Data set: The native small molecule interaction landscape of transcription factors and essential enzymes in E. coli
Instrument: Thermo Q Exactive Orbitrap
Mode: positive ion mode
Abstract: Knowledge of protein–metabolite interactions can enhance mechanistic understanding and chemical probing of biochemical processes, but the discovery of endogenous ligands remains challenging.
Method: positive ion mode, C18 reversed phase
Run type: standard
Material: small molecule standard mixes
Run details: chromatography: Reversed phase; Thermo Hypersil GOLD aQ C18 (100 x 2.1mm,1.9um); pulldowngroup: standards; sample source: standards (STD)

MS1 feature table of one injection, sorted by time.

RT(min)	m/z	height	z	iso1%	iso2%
2.95	299.111	3.7e4	-	-	-
2.95	177.993	2.6e4	-	-	-
2.95	277.129	2.2e4	-	-	-
2.95	373.022	2.0e4	-	-	-
2.95	227.176	2.0e4	-	-	-
2.95	267.032	1.9e4	-	-	-
2.95	260.165	1.9e4	-	-	-
2.95	236.985	1.8e4	-	-	-
2.95	439.844	1.7e4	-	-	-
2.97	308.134	1.4e5	-	-	-
2.97	290.124	9.8e4	-	-	-
2.97	475.326	5.9e4	-	-	-
2.97	299.058	4.0e4	-	-	-
2.97	313.090	3.7e4	-	-	-
2.97	271.063	3.5e4	-	-	-
2.97	249.076	3.1e4	-	-	-
2.97	287.128	2.4e4	-	-	-
2.97	209.118	2.2e4	-	-	-
2.97	324.877	1.6e4	-	-	-
2.99	200.128	8.5e4	-	-	-
2.99	217.032	6.0e4	-	-	-
2.99	185.118	5.8e4	-	-	-
2.99	327.160	3.8e4	-	-	-
2.99	195.102	2.3e4	-	-	-
2.99	252.959	1.8e4	-	-	-
2.99	303.053	1.8e4	-	-	-
3.01	223.006	1.6e5	-	-	-
3.01	227.001	3.8e4	-	-	-
3.01	217.170	3.3e4	-	-	-
3.01	269.048	2.8e4	-	-	-
3.01	271.118	2.6e4	-	-	-
3.01	343.155	2.4e4	-	-	-
3.01	286.871	1.7e4	-	-	-
3.03	409.213	2.1e4	-	-	-
3.03	307.048	2.1e4	-	-	-
3.03	324.254	1.9e4	-	-	-
3.03	332.222	1.7e4	-	-	-
3.03	253.053	1.6e4	-	-	-
3.05	239.055	2.8e4	-	-	-
3.05	267.087	2.0e4	-	-	-
3.05	265.118	1.7e4	-	-	-
3.05	245.986	1.5e4	-	-	-
3.06	566.429	1.2e5	1	34	-
3.06	270.186	9.4e4	-	-	-
3.06	252.175	2.0e4	-	-	-
3.08	153.091	2.4e5	-	-	-
3.08	171.102	1.6e5	-	-	-
3.08	273.167	4.4e4	-	-	-
3.08	273.097	3.4e4	-	-	-
3.08	251.186	2.7e4	-	-	-
3.08	309.132	2.0e4	-	-	-
3.08	186.149	2.0e4	-	-	-
3.10	411.220	1.7e5	1	28	-
3.10	310.180	1.1e5	1	24	-
3.10	295.079	3.0e4	-	-	-
3.10	209.202	2.8e4	-	-	-
3.12	340.191	1.0e5	1	24	-
3.12	337.063	4.4e4	-	-	-
3.12	422.967	3.1e4	-	-	-
3.12	176.144	2.3e4	-	-	-
3.12	189.151	2.3e4	-	-	-
3.12	172.990	1.6e4	-	-	-
3.12	297.233	1.5e4	-	-	-
3.14	270.019	2.3e5	-	-	-
3.14	315.092	1.8e5	-	-	-
3.14	279.017	1.7e5	-	-	-
3.14	277.060	1.6e5	-	-	-
3.14	271.027	1.5e5	-	-	-
3.14	249.092	1.5e5	-	-	-
3.14	248.985	1.4e5	-	-	-
3.14	431.100	1.4e5	1	22	-
3.14	199.005	1.3e5	-	-	-
3.14	184.990	1.3e5	-	-	-
3.14	231.016	1.2e5	-	-	-
3.14	433.139	1.1e5	-	-	-
3.14	194.070	1.1e5	-	-	-
3.14	263.071	1.1e5	-	-	-
3.14	217.016	1.0e5	-	-	-
3.14	247.027	9.8e4	-	-	-
3.14	150.063	8.8e4	-	-	-
3.14	353.035	8.4e4	-	-	-
3.14	219.032	8.3e4	-	-	-
3.14	251.023	8.1e4	-	-	-
3.14	281.010	7.7e4	-	-	-
3.14	233.012	7.4e4	-	-	-
3.14	278.019	6.9e4	-	-	-
3.14	279.082	6.7e4	-	-	-
3.14	203.050	6.5e4	-	-	-
3.14	278.045	5.8e4	-	-	-
3.14	217.065	5.2e4	-	-	-
3.14	251.092	4.8e4	-	-	-
3.14	381.006	4.2e4	-	-	-
3.14	256.967	4.0e4	-	-	-
3.14	313.053	4.0e4	-	-	-
3.14	377.160	3.9e4	-	-	-
3.14	221.060	3.7e4	-	-	-
3.14	203.000	3.6e4	-	-	-
3.14	180.104	3.6e4	-	-	-
3.14	404.979	3.5e4	-	-	-
3.14	218.008	3.0e4	-	-	-
